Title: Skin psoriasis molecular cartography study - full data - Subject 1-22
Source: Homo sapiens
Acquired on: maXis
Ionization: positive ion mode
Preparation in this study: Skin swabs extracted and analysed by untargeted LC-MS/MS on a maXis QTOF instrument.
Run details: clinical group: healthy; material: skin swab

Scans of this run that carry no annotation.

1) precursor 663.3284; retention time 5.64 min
Very strong [above 50% of base peak]: [663.333]
Strong [15-50%]: [475.233	144.080	503.313	423.233	215.111	476.215	506.357	277.096	199.137	437.201	625.406]
Medium [4-15%]: [398.220	107.064	437.295	627.369	103.038	209.112	523.218	555.354	606.364	303.142	477.236	641.049	223.136	660.006	327.201	628.133]

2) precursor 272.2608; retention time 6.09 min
Very strong [above 50% of base peak]: [272.262]
Medium [4-15%]: [254.246	109.105	235.207	133.100	213.092	270.317]
Weak [below 4%]: [267.039]

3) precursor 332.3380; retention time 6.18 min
Very strong [above 50% of base peak]: [240.269]
Strong [15-50%]: [91.054]
Medium [4-15%]: [109.098	125.098	241.269	171.125	285.197	92.060	309.901	325.200]

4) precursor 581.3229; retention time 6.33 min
Very strong [above 50% of base peak]: [581.329]
Strong [15-50%]: [393.219]
Medium [4-15%]: [579.351	89.062	177.111	188.108	438.216	327.089	221.140	437.213	302.146	153.093	165.123	323.067	371.242	101.054	186.084	192.070	472.183	192.187	381.187	510.257	283.170	124.074	228.148	235.105	281.132	307.149]

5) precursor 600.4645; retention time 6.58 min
Very strong [above 50% of base peak]: [600.461]
Strong [15-50%]: [415.284	177.114	133.087	175.115	232.126	195.140	579.366	217.134	227.129	383.306	398.213]
Medium [4-15%]: [265.179	290.161	537.210	584.447	291.164	385.153	205.136	408.294	461.973	585.448	598.331	225.165	258.246	583.471	257.244	490.260]

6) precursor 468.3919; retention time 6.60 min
Very strong [above 50% of base peak]: [451.365]
Strong [15-50%]: [283.172	133.084	452.360]
Medium [4-15%]: [99.078	301.279	177.111	155.066	261.169	219.098	431.200	257.243	351.227	210.934	399.004	465.314]
Weak [below 4%]: [378.252	407.344	123.077	256.114	406.939	258.255]

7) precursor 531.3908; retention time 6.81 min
Very strong [above 50% of base peak]: [531.385]
Medium [4-15%]: [452.391	435.362	529.361	117.055	177.115	133.087	453.404	288.144	161.113	175.095	178.119	329.218	239.122	481.256	512.357	189.161	429.268	327.220	375.211	409.353	512.405	436.371	496.298	222.133	211.097	388.305	175.133]

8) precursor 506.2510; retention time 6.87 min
Very strong [above 50% of base peak]: [105.069	489.225]
Strong [15-50%]: [249.114	490.225	250.115	106.069]
Medium [4-15%]: [503.340	251.098	119.049	103.056	471.352	121.067	405.238	427.328	369.178	193.103	370.161	246.227	185.131	491.235	291.271	234.116	383.141	453.332	365.129	260.187	385.313]
Weak [below 4%]: [249.839]

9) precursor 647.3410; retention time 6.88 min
Very strong [above 50% of base peak]: [647.338]
Medium [4-15%]: [527.397	177.121	543.401	567.380	439.352]
Weak [below 4%]: [215.178	137.128	439.303	359.222	567.450	624.324	423.379	231.174	491.294	245.131	284.113	269.107	339.275	386.313	323.144	536.422	186.129	594.414	189.084	271.138	437.252	440.361]

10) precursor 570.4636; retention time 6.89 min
Very strong [above 50% of base peak]: [553.432	133.085	554.435]
Strong [15-50%]: [567.385	163.115	327.203	320.199	273.144	165.074	177.104	461.268	231.161	422.361	509.269	283.149	505.346	209.134	114.065	151.112	255.211	427.314	509.404	367.295	217.109]
Medium [4-15%]: [364.152	273.187	568.442	222.163]

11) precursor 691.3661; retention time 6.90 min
Very strong [above 50% of base peak]: [691.366]
Medium [4-15%]: [571.426	572.415	239.093	592.831	689.482	425.339	237.071	195.058]
Weak [below 4%]: [553.399	377.237	291.193	267.163	549.350	657.439	688.441	367.255	235.063	235.200	309.135	335.209	401.200	227.131	271.862	213.105	235.152	491.224	175.148]

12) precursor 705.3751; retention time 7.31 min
Very strong [above 50% of base peak]: [705.383]
Medium [4-15%]: [585.430]
Weak [below 4%]: [586.435	133.087	239.080	451.212	626.424	195.121	407.275	227.124	221.156	353.163	135.081	267.186	127.104	184.098	269.198	537.370	127.069	558.965	267.151	625.491	189.162	605.455	199.142	217.063	308.188	625.435]
